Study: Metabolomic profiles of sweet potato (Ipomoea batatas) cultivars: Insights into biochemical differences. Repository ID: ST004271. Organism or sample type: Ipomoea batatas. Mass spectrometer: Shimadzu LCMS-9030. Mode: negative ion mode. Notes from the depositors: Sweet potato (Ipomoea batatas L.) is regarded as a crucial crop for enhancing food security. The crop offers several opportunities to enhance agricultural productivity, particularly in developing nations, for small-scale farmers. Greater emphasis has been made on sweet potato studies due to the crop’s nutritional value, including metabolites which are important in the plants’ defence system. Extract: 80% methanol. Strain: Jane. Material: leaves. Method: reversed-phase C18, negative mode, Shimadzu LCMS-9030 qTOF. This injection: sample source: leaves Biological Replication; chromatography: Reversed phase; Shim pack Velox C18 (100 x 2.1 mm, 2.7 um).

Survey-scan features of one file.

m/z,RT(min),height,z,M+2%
421.8814,7.93,2.3e3,-,-
421.9797,7.93,2.0e3,-,-
421.1436,7.93,1.4e3,-,-
421.9703,7.94,1.8e3,-,-
184.9778,7.95,1.4e3,-,-
959.5974,7.96,4.1e3,1,-
449.5978,7.96,2.1e3,-,-
505.2097,7.97,2.0e3,-,-
448.1329,7.97,1.5e3,-,-
445.3343,7.98,1.3e3,-,-
619.2572,7.98,3.0e3,1,-
422.3362,7.98,2.7e3,-,-
517.2458,7.98,1.3e3,-,-
448.4406,7.99,2.5e3,-,-
422.0442,7.99,1.9e3,-,-
589.1803,7.99,1.3e3,-,-
576.1789,7.99,1.2e3,-,-
447.4667,8.00,4.1e3,-,-
531.1775,8.00,1.9e3,-,-
421.5812,8.00,1.6e3,-,-
422.0745,8.00,1.3e3,-,-
572.1176,8.00,1.2e3,-,-
542.1346,8.00,2.0e3,1,-
341.1995,8.00,1.8e3,-,-
964.4151,8.00,1.4e3,-,-
381.2327,8.00,1.1e3,-,-
447.6204,8.01,3.1e3,-,-
422.0292,8.01,2.2e3,-,-
588.1793,8.01,2.1e3,1,-
449.1424,8.01,1.5e3,-,-
422.7323,8.01,2.5e3,-,-
447.6381,8.02,2.8e3,-,-
445.3205,8.02,1.3e3,-,-
422.9242,8.02,1.3e3,-,-
895.6612,8.02,1.3e3,-,-
445.1872,8.02,1.2e3,-,-
422.1474,8.02,2.4e3,-,-
870.6398,8.02,2.1e3,1,-
422.8227,8.02,1.5e3,2,-
445.0355,8.02,1.1e3,-,-
448.1407,8.02,4.4e3,-,-
421.8822,8.02,2.7e3,-,-
421.6099,8.02,1.8e3,-,-
422.9534,8.02,1.6e3,-,-
421.9793,8.03,3.1e3,-,-
422.6084,8.03,2.6e3,-,-
461.2682,8.03,2.4e3,-,-
422.5109,8.03,1.8e3,3,-
449.7413,8.03,1.4e3,-,-
423.4948,8.03,1.2e3,-,-
872.5071,8.03,2.2e3,1,-
422.7604,8.03,2.1e3,-,-
895.6719,8.03,2.1e3,-,-
421.7297,8.03,1.9e3,-,-
421.7713,8.04,4.4e3,-,-
422.6585,8.04,2.6e3,-,-
541.1392,8.04,1.9e3,-,-
423.0480,8.04,1.7e3,-,-
422.1031,8.04,1.3e3,-,-
520.1590,8.04,1.2e3,-,-
423.6240,8.04,1.2e3,-,-
421.6970,8.04,4.0e3,3,-
421.8577,8.04,3.6e3,3,-
421.6412,8.04,2.8e3,-,-
422.7050,8.04,2.7e3,-,-
422.5886,8.04,2.6e3,-,-
422.3436,8.04,2.3e3,-,-
870.6601,8.04,2.1e3,-,-
450.5191,8.04,1.2e3,-,-
421.7145,8.04,4.0e3,3,-
421.6698,8.04,3.6e3,2,-
422.4865,8.04,2.3e3,2,-
423.0189,8.04,1.4e3,-,-
895.6575,8.04,1.3e3,-,-
504.1595,8.05,3.0e3,-,-
866.4669,8.05,2.9e3,-,-
421.8644,8.05,2.1e3,3,-
421.5943,8.05,2.0e3,3,-
423.1204,8.05,1.6e3,-,-
423.1498,8.05,1.2e3,-,-
422.6323,8.05,2.6e3,-,-
422.5627,8.05,2.4e3,-,-
422.1211,8.05,2.1e3,3,-
562.1642,8.05,1.6e3,-,-
421.5667,8.06,3.5e3,3,-
423.0937,8.06,1.6e3,-,-
423.0709,8.06,1.4e3,-,-
447.4966,8.06,2.2e3,-,-
422.0008,8.06,2.7e3,-,-
422.4356,8.06,1.4e3,-,-
311.1693,8.07,1.5e3,-,-
959.4673,8.07,1.3e3,-,-
421.5459,8.07,1.2e3,-,-
870.6722,8.07,1.2e3,-,-
280.1705,8.07,1.6e3,-,-
449.7574,8.07,1.4e3,-,-
447.7918,8.07,1.2e3,-,-
421.1643,8.08,2.3e3,-,-
422.6801,8.08,2.7e3,-,-
421.1197,8.08,1.3e3,-,-
422.5352,8.09,2.0e3,-,-
506.2145,8.09,1.2e3,-,-
447.8997,8.09,2.3e3,-,-
421.5387,8.09,1.8e3,-,-
447.8391,8.10,1.5e3,-,-
445.3560,8.10,1.3e3,-,-
481.2229,8.10,3.6e3,1,18
448.3796,8.10,1.6e3,-,-
653.3027,8.11,4.1e3,-,-
134.8943,8.11,2.4e3,-,-
422.4126,8.11,1.4e3,-,-
447.8549,8.11,1.2e3,3,-
489.2549,8.11,4.3e3,1,27
422.0293,8.11,1.5e3,-,-
480.2267,8.11,3.0e3,-,-
421.9513,8.11,2.3e3,-,-
421.1799,8.12,2.3e3,-,-
479.1957,8.12,1.8e3,-,-
654.3059,8.12,1.8e3,-,-
448.8572,8.12,1.1e3,-,-
422.1790,8.12,2.2e3,-,-
447.4177,8.12,1.9e3,-,-
557.2119,8.12,2.6e3,-,-
447.1898,8.12,1.9e3,-,-
443.3633,8.13,1.6e3,-,-
448.1000,8.14,1.2e3,-,-
422.0446,8.14,1.1e3,-,-
115.9203,8.14,4.1e3,-,-
932.5794,8.14,1.4e3,-,-
422.0884,8.15,1.2e3,-,-
447.7611,8.15,1.6e3,-,-
613.2440,8.15,1.2e3,1,-
448.3911,8.16,2.7e3,-,-
447.7849,8.16,1.8e3,-,-
421.8031,8.16,1.7e3,-,-
447.1695,8.16,1.1e3,-,-
448.0036,8.16,1.6e3,-,-
421.8346,8.16,1.4e3,-,-
447.5819,8.16,1.2e3,-,-
659.2593,8.17,2.8e3,-,-
421.9142,8.17,1.4e3,-,-
541.1957,8.17,1.2e3,-,-
421.5229,8.17,1.7e3,-,-
575.1708,8.17,1.4e3,-,-
447.5580,8.17,1.2e3,-,-
447.6509,8.17,1.1e3,-,-
421.6119,8.17,1.7e3,-,-
447.8100,8.17,1.2e3,-,-
423.3499,8.18,1.6e3,-,-
421.6866,8.18,1.7e3,-,-
447.4842,8.18,1.6e3,-,-
421.8530,8.18,1.7e3,-,-
423.5730,8.18,1.5e3,-,-
447.3513,8.18,1.2e3,-,-
422.3594,8.19,4.1e3,-,-
421.7853,8.19,1.6e3,-,-
421.6575,8.19,1.5e3,-,-
541.3178,8.20,2.9e3,-,-
423.3762,8.20,2.7e3,-,-
423.4613,8.20,1.5e3,-,-
421.4567,8.20,1.5e3,-,-
421.7383,8.20,1.3e3,-,-
421.4743,8.20,1.8e3,-,-
423.8908,8.20,1.5e3,-,-
421.9408,8.20,1.4e3,-,-
423.6394,8.20,1.2e3,-,-
621.2727,8.20,2.3e3,-,-
404.2898,8.20,1.7e3,-,-
542.3216,8.21,1.1e3,-,-
421.6670,8.21,2.0e3,-,-
421.9143,8.21,1.6e3,-,-
423.4295,8.21,1.6e3,-,-
422.3377,8.21,1.6e3,-,-
894.4983,8.21,1.6e3,-,-
423.9593,8.22,1.2e3,-,-
423.9980,8.22,1.8e3,-,-
893.4937,8.23,3.1e3,-,-
423.7624,8.23,1.7e3,-,-
422.3465,8.23,1.9e3,-,-
421.7630,8.23,1.4e3,-,-
421.5494,8.23,1.2e3,-,-
868.4824,8.23,2.4e3,-,-
421.3350,8.23,1.9e3,-,-
421.7752,8.23,1.4e3,-,-
447.3904,8.24,3.4e3,-,-
423.8328,8.24,3.3e3,-,-
423.5824,8.24,3.0e3,-,-
424.3600,8.24,2.9e3,-,-
423.8076,8.24,1.9e3,-,-
447.3609,8.24,1.4e3,-,-
425.5205,8.24,1.3e3,-,-
256.1751,8.24,2.0e3,-,-
421.7051,8.24,1.7e3,-,-
421.4309,8.24,1.4e3,-,-
421.9859,8.24,1.2e3,-,-
424.5045,8.24,2.1e3,-,-
424.0463,8.24,2.1e3,-,-
421.4642,8.24,1.8e3,2,-
544.1511,8.24,1.2e3,-,-
423.7373,8.25,4.5e3,-,-
424.6515,8.25,2.5e3,-,-
424.7800,8.25,1.8e3,3,-
424.4539,8.25,1.1e3,-,-
424.3816,8.25,3.5e3,-,-
423.8745,8.25,3.4e3,-,-
423.8992,8.25,2.5e3,-,-
542.1514,8.25,2.6e3,1,-
424.1388,8.25,2.0e3,-,-
424.3341,8.25,1.5e3,-,-
256.1792,8.26,2.4e3,-,-
424.6273,8.26,2.2e3,-,-
421.3554,8.26,3.6e3,-,-
423.9681,8.26,3.0e3,-,-
424.1644,8.26,2.5e3,1,-
423.7616,8.26,2.2e3,-,-
425.0384,8.26,1.6e3,-,-
424.8423,8.26,1.4e3,-,-
424.8684,8.26,1.3e3,-,-
423.7141,8.27,3.2e3,2,-
424.4085,8.27,2.6e3,-,-
424.5538,8.27,2.1e3,-,-
421.8508,8.27,1.2e3,-,-
481.2116,8.27,3.1e3,-,-
425.6464,8.27,1.2e3,-,-
423.7884,8.27,3.5e3,-,-
423.6871,8.27,3.1e3,2,-
424.4786,8.27,2.3e3,-,-
424.0640,8.27,2.1e3,-,-
423.8077,8.28,2.3e3,-,-
423.8813,8.28,2.2e3,-,-
424.7512,8.28,2.2e3,-,-
937.4827,8.28,1.6e3,-,-
424.9438,8.28,1.3e3,-,-
425.6210,8.28,1.3e3,-,-
424.9181,8.28,1.2e3,-,-
521.2297,8.28,4.1e3,-,-
421.3742,8.28,3.1e3,-,-
424.6774,8.28,2.1e3,-,-
423.6106,8.28,1.9e3,-,-
424.5298,8.28,1.8e3,-,-
425.0061,8.28,1.5e3,-,-
424.9733,8.28,1.5e3,-,-
425.5172,8.28,1.4e3,-,-
424.0186,8.28,2.3e3,-,-
424.7250,8.28,2.2e3,-,-
421.7662,8.28,1.8e3,-,-
256.2367,8.28,1.7e3,-,-
424.8130,8.28,1.5e3,-,-
421.5395,8.28,1.5e3,-,-
423.5612,8.28,1.2e3,-,-
571.1833,8.28,1.1e3,-,-
423.9196,8.29,3.1e3,-,-
424.5811,8.29,2.3e3,-,-
849.5188,8.29,2.0e3,-,-
424.1209,8.29,1.5e3,-,-
423.9448,8.29,2.0e3,-,-
424.6996,8.30,2.2e3,-,-
425.5399,8.30,1.1e3,-,-
423.6583,8.30,2.7e3,-,-
564.1784,8.30,1.8e3,-,-
426.0002,8.30,1.2e3,-,-
423.8755,8.30,3.3e3,-,-
424.6071,8.30,2.4e3,-,-
423.1647,8.30,1.8e3,-,-
637.2681,8.30,1.6e3,1,-
483.2090,8.30,1.1e3,-,-
577.1863,8.31,2.5e3,1,-
424.4297,8.31,1.5e3,-,-
522.2333,8.31,1.1e3,-,-
447.3814,8.31,1.6e3,-,-
508.2287,8.31,1.3e3,-,-
424.8936,8.31,1.2e3,-,-
421.3400,8.32,2.0e3,-,-
423.4719,8.32,1.5e3,-,-
543.2111,8.32,2.2e3,-,-
423.9927,8.32,2.2e3,-,-
424.0458,8.32,1.9e3,-,-
627.2152,8.32,1.6e3,-,-
707.4672,8.33,4.4e3,-,-
473.2681,8.33,2.8e3,-,-
563.1703,8.33,1.8e3,-,-
423.1262,8.33,1.5e3,-,-
559.2277,8.34,4.3e3,-,-
256.1811,8.34,2.5e3,-,-
421.3659,8.34,2.4e3,-,-
429.3012,8.34,1.2e3,-,-
421.3520,8.34,2.4e3,-,-
425.5922,8.34,1.3e3,3,-
423.1868,8.34,1.3e3,-,-
423.8752,8.34,2.9e3,-,-
421.3335,8.34,1.3e3,-,-
423.4904,8.35,1.7e3,-,-
423.4600,8.35,1.1e3,-,-
560.2312,8.36,1.2e3,-,-
491.3617,8.36,1.1e3,-,-
425.1408,8.37,1.2e3,-,-
815.5004,8.37,3.0e3,-,-
423.1850,8.38,1.9e3,-,-
816.5039,8.39,1.7e3,-,-
423.2036,8.39,1.4e3,-,-
447.3823,8.39,1.4e3,-,-
256.1814,8.39,1.3e3,-,-
461.2683,8.40,2.3e3,-,-
423.5536,8.40,2.1e3,-,-
493.2456,8.40,1.5e3,-,-
708.4703,8.40,2.1e3,-,-
583.3171,8.41,1.8e3,-,-
423.7158,8.42,2.4e3,-,-
421.3523,8.43,1.3e3,-,-
423.4756,8.43,2.3e3,-,-
423.7903,8.43,1.1e3,-,-
424.0782,8.44,1.4e3,-,-
423.8680,8.45,1.5e3,-,-
756.5101,8.45,1.9e3,1,-
858.5054,8.45,1.2e3,-,-
423.7731,8.46,2.0e3,-,-
423.6820,8.46,1.9e3,-,-
424.1579,8.46,1.2e3,-,-
321.2108,8.46,1.2e3,-,-
371.3173,8.46,1.2e3,-,-
660.5356,8.46,1.1e3,-,-
423.5554,8.46,1.4e3,-,-
437.2673,8.46,1.3e3,-,-
836.5686,8.47,1.5e3,-,-
327.2908,8.47,4.5e3,1,-
424.3981,8.47,1.2e3,-,-
435.2522,8.47,3.6e3,1,-
423.8233,8.47,1.3e3,-,-
409.3118,8.48,2.4e3,1,-
423.8016,8.48,1.6e3,3,-
423.7446,8.49,1.3e3,-,-
423.7044,8.49,1.7e3,3,-
779.5477,8.50,1.8e3,-,-
423.8410,8.50,1.3e3,-,-
449.3806,8.50,1.2e3,-,-
424.4024,8.50,1.7e3,-,-
423.9202,8.50,1.4e3,-,-
450.3852,8.51,1.6e3,-,-
423.4461,8.51,1.2e3,-,-
423.5005,8.52,1.3e3,-,-
423.4756,8.53,2.5e3,-,-
870.5157,8.54,1.3e3,-,-
547.2455,8.54,1.2e3,-,-
281.1852,8.55,3.2e3,-,-
450.3987,8.55,2.8e3,-,-
412.1926,8.55,2.2e3,-,-
895.5098,8.55,2.0e3,-,-
281.2491,8.55,1.9e3,1,-
550.1968,8.55,1.4e3,-,-
585.2436,8.55,2.6e3,1,-
450.4234,8.55,1.3e3,3,-
450.0198,8.55,1.1e3,-,-
424.3688,8.56,1.8e3,-,-
449.5037,8.56,1.4e3,-,-
549.1943,8.56,3.5e3,-,-
507.2257,8.56,1.7e3,-,-
452.2763,8.57,1.2e3,-,-
921.5252,8.57,1.1e3,-,-
100.9331,8.57,3.2e3,-,-
402.1638,8.57,2.2e3,-,-
130.9438,8.57,2.2e3,-,-
653.2310,8.57,1.5e3,-,-
450.4152,8.57,1.2e3,-,-
603.2018,8.57,1.2e3,1,-
651.4588,8.58,2.5e3,1,-
449.4409,8.58,1.2e3,-,-
449.4964,8.58,1.1e3,-,-
470.1984,8.58,1.8e3,-,-
450.3844,8.58,1.7e3,-,-
650.4596,8.59,3.1e3,-,-
518.2600,8.59,3.6e3,-,-
569.2274,8.59,1.1e3,-,-
431.1961,8.59,1.7e3,1,58
423.3763,8.60,2.9e3,-,-
424.3480,8.62,1.2e3,-,-
450.4155,8.63,1.2e3,-,-
281.1862,8.68,2.2e3,-,-
736.4941,8.69,3.5e3,-,-
737.4976,8.70,1.8e3,-,-
450.3999,8.71,1.1e3,-,-
964.3953,8.72,3.7e3,1,-
962.3972,8.72,3.0e3,-,-
968.3913,8.72,1.6e3,-,-
966.3931,8.73,2.7e3,-,-
960.3988,8.74,1.6e3,-,-
998.3736,8.74,1.6e3,-,-
515.3547,8.78,1.8e3,1,-
450.3876,8.78,1.4e3,-,-
395.2265,8.78,1.2e3,-,-
132.9232,8.79,1.2e3,-,-
449.3805,8.83,1.3e3,-,-
767.5324,8.85,1.2e3,-,-
411.2916,8.86,1.2e3,-,-
449.4013,8.87,1.2e3,-,-
821.5438,8.88,1.4e3,-,-
193.0505,8.89,2.3e3,-,-
341.3066,8.90,1.2e3,-,-
437.2681,8.92,2.7e3,-,-
144.9231,8.94,1.6e3,-,-
606.2821,8.94,2.0e3,1,-
